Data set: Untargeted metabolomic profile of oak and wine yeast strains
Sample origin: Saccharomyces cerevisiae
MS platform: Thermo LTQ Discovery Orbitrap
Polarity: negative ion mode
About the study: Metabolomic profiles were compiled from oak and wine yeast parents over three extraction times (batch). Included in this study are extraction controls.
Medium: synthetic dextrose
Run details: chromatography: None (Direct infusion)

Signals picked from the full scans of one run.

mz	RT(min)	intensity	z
72.906	0.55	5.9e4	-
72.901	0.55	5.0e4	-
72.914	0.55	4.0e4	-
164.075	0.55	4.0e4	-
164.066	0.55	7.6e4	-
72.921	0.55	4.5e4	-
163.991	0.56	1.2e5	-
72.888	0.56	6.3e4	-
655.864	0.57	4.1e5	3
163.974	0.57	1.0e5	-
72.879	0.57	6.5e4	-
164.049	0.57	3.3e4	-
196.366	0.57	2.4e4	-
655.608	0.58	2.1e5	-
163.907	0.58	6.3e4	-
321.244	0.58	3.3e4	-
116.960	0.58	2.7e4	-
163.963	0.59	8.0e4	-
163.943	0.59	7.3e4	-
163.920	0.59	6.7e4	-
163.864	0.59	5.5e4	-
655.830	0.59	3.8e5	-
655.779	0.59	3.5e5	-
163.983	0.59	7.0e4	-
72.876	0.59	4.4e4	-
655.950	0.60	3.0e5	-
655.436	0.61	2.1e5	-
163.928	0.61	1.1e5	-
195.667	0.61	6.6e4	-
679.656	0.61	5.9e4	-
72.850	0.61	5.4e4	-
73.030	0.61	4.7e4	-
571.099	0.61	2.8e4	-
655.527	0.62	3.5e5	2
655.474	0.62	3.1e5	-
655.418	0.62	2.7e5	-
655.322	0.62	2.5e5	-
655.210	0.62	1.1e5	-
163.839	0.62	8.0e4	-
72.812	0.62	6.4e4	-
163.843	0.62	5.8e4	-
72.820	0.62	5.5e4	-
72.815	0.62	5.2e4	-
163.857	0.62	4.6e4	-
91.040	0.62	3.0e4	-
655.500	0.63	3.7e5	-
655.303	0.63	2.6e5	-
655.245	0.63	2.2e5	-
163.903	0.63	9.1e4	-
163.910	0.63	7.7e4	-
201.135	0.63	3.4e4	-
72.801	0.63	2.3e4	-
72.844	0.64	5.3e4	-
216.124	0.64	4.6e4	-
308.198	0.64	3.7e4	-
96.970	0.64	3.0e4	-
163.881	0.64	1.0e5	-
163.932	0.64	7.7e4	-
656.101	0.65	7.5e4	-
655.818	0.66	4.6e5	-
163.923	0.66	1.1e5	-
72.857	0.66	6.3e4	-
656.424	0.66	6.0e4	-
182.931	0.66	3.2e4	-
164.056	0.66	3.0e4	-
655.637	0.67	4.4e5	-
104.044	0.67	3.9e4	-
93.035	0.67	3.4e4	-
656.178	0.68	1.8e5	-
656.141	0.68	1.4e5	-
163.978	0.68	8.1e4	-
72.905	0.68	3.5e4	-
72.907	0.68	3.0e4	-
72.910	0.68	2.5e4	-
326.607	0.68	2.1e5	-
326.621	0.68	7.5e4	-
163.871	0.68	6.2e4	-
485.927	0.68	4.5e4	-
655.996	0.69	2.2e5	-
195.670	0.69	5.0e4	-
655.458	0.70	2.5e5	-
655.317	0.70	1.6e5	-
163.797	0.70	3.0e4	-
656.109	0.71	1.5e5	-
163.898	0.71	9.6e4	-
655.928	0.72	3.5e5	-
72.893	0.72	4.3e4	-
